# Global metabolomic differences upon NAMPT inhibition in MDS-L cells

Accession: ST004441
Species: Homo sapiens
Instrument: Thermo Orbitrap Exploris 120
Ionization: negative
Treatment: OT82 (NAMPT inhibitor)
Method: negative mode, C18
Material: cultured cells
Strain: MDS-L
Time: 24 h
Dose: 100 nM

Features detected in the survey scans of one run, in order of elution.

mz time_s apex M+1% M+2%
602.900 41 2.5e5 - -
684.921 41 2.2e5 - -
366.919 41 2.1e5 - -
588.923 41 2.1e5 - -
186.939 41 1.8e5 - -
662.963 41 1.6e5 - -
668.864 41 3.7e5 - -
750.867 41 3.5e5 - -
342.895 41 3.5e5 - -
349.969 41 3.4e5 - -
580.960 41 2.8e5 - -
506.920 41 2.7e5 - -
706.884 41 2.5e5 - -
380.927 41 2.2e5 - -
728.865 41 1.9e5 - -
336.930 41 1.9e5 - -
890.828 41 1.8e5 - -
588.904 42 3.8e5 - -
692.908 42 3.6e5 - -
596.954 42 3.3e5 - -
283.979 42 3.2e5 - -
431.973 42 3.1e5 - -
670.907 42 3.1e5 - -
830.873 42 2.8e5 - -
734.853 42 2.8e5 - -
342.979 42 2.6e5 - -
626.962 42 2.5e5 - -
682.924 42 2.3e5 - -
678.975 42 2.1e5 - -
774.995 42 2.1e5 - -
961.048 42 2.0e5 - -
460.933 42 1.9e5 - -
816.857 42 1.7e5 - -
380.953 42 3.9e5 - -
378.930 42 3.6e5 - -
676.895 42 3.5e5 - -
320.914 42 2.4e5 - -
840.901 42 2.3e5 - -
679.887 42 2.2e5 - -
637.887 42 1.7e5 - -
298.924 42 1.4e5 - -
830.956 42 3.4e5 - -
692.973 42 3.3e5 - -
610.950 42 3.2e5 - -
758.898 42 2.9e5 - -
306.955 42 2.4e5 - -
638.886 42 2.1e5 - -
832.871 42 1.9e5 - -
912.877 42 1.9e5 - -
691.911 42 1.8e5 - -
760.894 42 1.8e5 - -
719.892 42 1.3e5 - -
366.937 42 1.1e5 - -
936.920 43 2.7e5 - -
667.867 43 2.0e5 - -
179.976 43 1.0e5 - -
618.936 43 3.5e5 - -
74.962 43 2.9e5 - -
678.891 43 2.6e5 - -
758.981 43 2.5e5 - -
567.906 43 2.5e5 - -
238.968 43 2.4e5 - -
296.927 43 2.3e5 - -
684.903 43 2.2e5 - -
788.888 43 1.9e5 - -
649.910 43 1.9e5 - -
840.984 43 1.6e5 - -
702.975 43 1.4e5 - -
283.961 43 2.5e5 - -
864.946 43 2.3e5 - -
609.908 43 2.0e5 - -
719.932 43 1.5e5 - -
720.889 43 1.4e5 - -
544.941 43 3.3e5 - -
365.964 43 3.2e5 - -
778.928 43 3.0e5 - -
470.962 43 1.5e5 - -
76.959 43 1.5e5 - -
240.965 43 1.4e5 - -
120.032 43 1.3e5 - -
386.943 44 3.8e5 - -
854.917 44 3.2e5 - -
404.971 44 3.0e5 - -
500.952 44 2.1e5 - -
597.884 44 1.9e5 - -
83.025 44 1.5e5 - -
594.892 44 2.3e5 - -
773.999 44 2.2e5 - -
444.901 44 2.1e5 - -
156.965 44 2.1e5 - -
761.931 44 1.9e5 - -
749.909 44 1.8e5 - -
586.861 44 1.7e5 - -
634.949 44 1.5e5 - -
778.887 44 1.5e5 - -
700.939 44 3.8e5 - -
544.959 44 3.5e5 - -
566.923 44 2.9e5 - -
650.908 44 2.9e5 - -
730.929 44 2.8e5 - -
626.944 44 2.7e5 - -
388.959 44 2.7e5 - -
402.917 44 2.0e5 - -
754.948 44 1.9e5 - -
716.953 44 1.8e5 - -
782.942 44 3.2e5 - -
610.905 44 2.5e5 - -
528.902 44 2.1e5 - -
692.953 44 2.0e5 - -
788.971 44 2.0e5 - -
621.929 44 1.9e5 - -
657.897 44 1.7e5 - -
304.940 44 1.5e5 - -
770.922 45 1.2e5 - -
612.946 45 1.1e5 - -
668.908 45 9.6e4 - -
620.930 45 2.8e5 - -
536.933 45 2.5e5 - -
566.981 45 2.1e5 - -
454.930 45 1.9e5 - -
804.945 45 1.5e5 - -
706.968 45 3.7e5 - -
855.000 45 3.2e5 49 -
960.963 45 2.6e5 - -
672.944 45 2.2e5 - -
486.974 45 2.1e5 - -
529.970 45 1.7e5 - -
836.951 45 1.7e5 - -
707.949 45 1.6e5 - -
628.918 45 1.5e5 - -
716.914 45 1.1e5 - -
673.954 45 3.2e5 - -
812.932 45 2.6e5 - -
648.926 45 2.4e5 - -
591.951 45 2.0e5 - -
902.922 45 1.8e5 - -
93.021 45 1.4e5 - -
388.940 45 1.3e5 - -
552.946 46 1.8e5 - -
760.974 46 1.6e5 - -
755.956 46 2.9e5 - -
562.971 46 2.5e5 - -
722.943 46 2.0e5 - -
640.939 46 1.8e5 - -
813.954 46 1.2e5 - -
726.977 46 2.8e5 - -
767.979 46 2.8e5 - -
797.001 46 2.3e5 - -
656.956 46 2.3e5 - -
637.967 46 2.3e5 - -
838.001 46 2.2e5 - -
652.962 46 1.7e5 - -
849.940 46 1.4e5 - -
611.960 46 1.3e5 - -
790.948 46 1.1e5 - -
119.035 46 1.1e5 - -
127.997 46 1.0e5 - -
605.004 47 3.3e5 - -
687.007 47 2.8e5 - -
717.043 47 2.8e5 - -
693.962 47 2.6e5 - -
306.981 47 2.6e5 - -
849.982 47 2.5e5 - -
820.963 47 2.5e5 - -
225.024 47 2.3e5 - -
755.998 47 2.2e5 - -
120.032 47 2.0e5 - -
673.028 47 2.0e5 - -
481.983 47 1.9e5 - -
734.965 47 1.9e5 - -
779.960 47 1.9e5 - -
801.973 47 1.8e5 - -
173.104 47 1.8e5 - -
937.002 47 1.7e5 - -
879.003 47 1.6e5 - -
293.012 47 1.6e5 - -
690.950 47 1.5e5 - -
686.477 47 1.5e5 - -
900.931 47 1.4e5 - -
210.008 47 1.3e5 - -
838.980 47 1.2e5 - -
145.062 47 1.2e5 - -
918.953 47 1.1e5 - -
84.991 47 3.7e5 - -
813.996 47 3.5e5 - -
487.001 47 3.3e5 - -
569.004 47 2.8e5 - -
731.033 47 2.6e5 - -
738.959 47 2.6e5 - -
719.970 47 2.4e5 - -
761.013 47 2.4e5 - -
895.998 47 2.3e5 - -
739.980 47 2.2e5 - -
894.935 47 2.1e5 - -
816.968 47 2.1e5 - -
649.029 47 1.9e5 - -
807.990 47 1.7e5 - -
705.945 47 1.7e5 - -
686.955 47 1.4e5 - -
604.474 47 1.1e5 - -
398.987 47 1.0e5 - -
888.990 47 3.1e5 - -
712.963 47 2.5e5 - -
278.987 47 2.3e5 - -
865.029 47 2.2e5 - -
707.989 47 2.1e5 - -
837.956 47 1.9e5 - -
880.048 47 1.8e5 - -
787.947 47 1.8e5 - -
857.969 47 1.5e5 - -
756.977 47 1.5e5 - -
881.930 47 1.4e5 - -
347.020 47 1.4e5 - -
577.009 47 2.3e5 - -
669.982 47 1.9e5 - -
154.062 47 1.8e5 - -
113.024 47 1.4e5 - -
855.498 47 1.4e5 - -
546.962 47 1.3e5 - -
255.107 47 1.2e5 - -
151.061 47 1.2e5 - -
950.928 47 1.0e5 - -
594.990 48 2.5e5 - -
575.495 48 2.1e5 - -
650.490 48 1.9e5 - -
772.952 48 1.9e5 - -
385.008 48 1.7e5 - -
115.051 48 1.4e5 - -
919.960 48 1.2e5 - -
587.476 48 1.1e5 - -
75.009 48 2.7e5 - -
579.966 48 2.4e5 - -
606.971 48 2.3e5 - -
639.956 48 2.2e5 - -
710.480 48 2.1e5 74 -
576.952 48 2.0e5 - -
643.981 48 1.9e5 - -
657.976 48 1.9e5 - -
457.018 48 1.8e5 - -
729.975 48 1.7e5 - -
230.047 48 1.5e5 - -
759.470 48 1.5e5 - -
814.497 48 1.3e5 - -
624.484 48 1.2e5 - -
689.475 48 1.0e5 - -
100.010 48 1.0e5 - -
832.983 48 3.8e5 56 -
620.967 48 3.5e5 - -
635.963 48 3.0e5 - -
784.975 48 2.9e5 - -
658.955 48 2.4e5 - -
751.960 48 2.3e5 - -
697.957 48 2.3e5 - -
606.999 48 2.1e5 - -
720.011 48 1.9e5 - -
727.521 48 1.7e5 - -
587.981 48 1.7e5 - -
922.974 48 1.6e5 - -
518.967 48 1.6e5 - -
896.500 48 1.6e5 - -
142.996 48 1.4e5 - -
399.980 48 1.4e5 - -
538.975 48 1.4e5 - -
966.959 48 1.4e5 - -
722.461 48 1.3e5 101 -
316.984 48 1.3e5 - -
510.980 48 1.3e5 - -
553.012 48 1.3e5 - -
829.992 48 1.2e5 - -
733.013 48 1.1e5 - -
809.022 48 3.6e5 - -
676.964 48 3.3e5 - -
657.498 48 3.2e5 - -
961.047 48 3.0e5 - -
294.093 48 2.9e5 - -
688.973 48 2.9e5 - -
545.973 48 2.8e5 - -
698.500 48 2.8e5 - -
817.009 48 2.7e5 - -
540.103 48 2.4e5 - -
794.966 48 2.3e5 - -
622.105 48 2.3e5 - -
802.014 48 2.3e5 - -
932.027 48 2.2e5 - -
264.016 48 2.2e5 - -
698.977 48 2.2e5 - -
840.971 48 2.1e5 - -
676.993 48 2.0e5 - -
893.953 48 1.9e5 - -
628.982 48 1.7e5 - -
731.951 48 1.6e5 - -
129.006 48 1.2e5 - -
673.973 48 1.1e5 - -
918.979 49 3.9e5 - -
895.018 49 2.8e5 - -
567.986 49 2.7e5 - -
869.991 49 2.4e5 - -
198.075 49 2.2e5 - -
884.017 49 2.0e5 - -
874.487 49 1.7e5 - -
940.014 49 1.6e5 - -
322.995 49 1.4e5 - -
761.514 49 1.2e5 - -
815.943 49 1.0e5 - -
586.974 49 3.9e5 - -
705.986 49 3.8e5 - -
862.004 49 3.2e5 - -
716.997 49 3.0e5 - -
686.018 49 2.8e5 - -
843.016 49 2.7e5 - -
860.995 49 2.7e5 - -
910.993 49 2.7e5 - -
899.012 49 2.3e5 - -
881.971 49 2.3e5 - -
747.489 49 2.3e5 - -
821.505 49 2.1e5 - -
852.951 49 2.0e5 - -
904.964 49 1.9e5 - -
884.956 49 1.8e5 - -
891.527 49 1.7e5 - -
874.967 49 1.3e5 - -
903.508 49 1.3e5 - -
846.030 49 1.2e5 - -
727.019 49 3.6e5 - -
891.025 49 3.2e5 - -
238.994 49 2.7e5 - -
858.010 49 2.7e5 - -
147.959 49 2.5e5 - -
944.007 49 2.5e5 - -
920.046 49 2.4e5 - -
665.486 49 2.1e5 52 -
862.983 49 1.9e5 - -
322.001 49 1.8e5 - -
885.964 49 1.8e5 - -
955.988 49 1.8e5 - -
773.495 49 1.7e5 - -
706.487 49 1.4e5 - -
832.941 49 1.4e5 - -
970.993 49 1.1e5 - -
915.965 49 1.1e5 - -
730.929 49 1.0e5 - -
933.006 49 1.0e5 - -
962.051 49 8.5e4 - -
743.973 50 3.8e5 - -
739.502 50 3.7e5 - -
787.988 50 3.5e5 54 -
758.967 50 3.1e5 - -
850.023 50 3.0e5 57 -
873.984 50 3.0e5 - -
904.009 50 2.9e5 - -
647.972 50 2.8e5 - -
802.953 50 2.6e5 - -
833.963 50 2.3e5 - -
866.977 50 2.3e5 - -
721.959 50 2.2e5 - -
825.976 50 2.2e5 - -
942.941 50 2.1e5 - -
792.962 50 2.1e5 - -
740.958 50 2.0e5 - -
113.993 50 1.9e5 - -
645.016 50 1.9e5 - -
718.468 50 1.9e5 - -
799.000 50 1.8e5 - -
705.944 50 1.8e5 - -
651.009 50 1.7e5 - -
856.944 50 1.7e5 - -
903.985 50 1.6e5 - -
699.000 50 1.4e5 - -
677.466 50 1.4e5 - -
736.965 50 1.3e5 - -
741.005 50 1.2e5 - -
650.968 50 1.1e5 - -
494.995 50 1.0e5 - -
814.018 50 8.6e4 - -
931.939 50 8.4e4 - -
661.969 50 3.2e5 43 -
799.970 50 2.6e5 53 -
912.951 50 2.4e5 - -
710.959 50 2.3e5 - -
623.968 50 1.9e5 - -
594.961 50 1.7e5 - -
792.483 50 1.6e5 - -
821.982 50 1.5e5 - -
822.983 50 1.5e5 - -
778.935 50 1.4e5 - -
561.981 50 1.4e5 - -
609.489 50 1.3e5 - -
845.967 50 1.3e5 - -
618.937 50 9.7e4 - -
727.998 50 9.1e4 - -
696.960 50 1.9e5 - -
810.002 50 1.9e5 - -
919.958 50 1.8e5 - -
142.975 50 1.7e5 - -
785.476 50 1.5e5 - -
837.979 50 1.5e5 - -
814.974 50 1.3e5 - -
587.953 50 1.2e5 - -
754.005 50 1.1e5 - -
755.998 50 1.1e5 - -
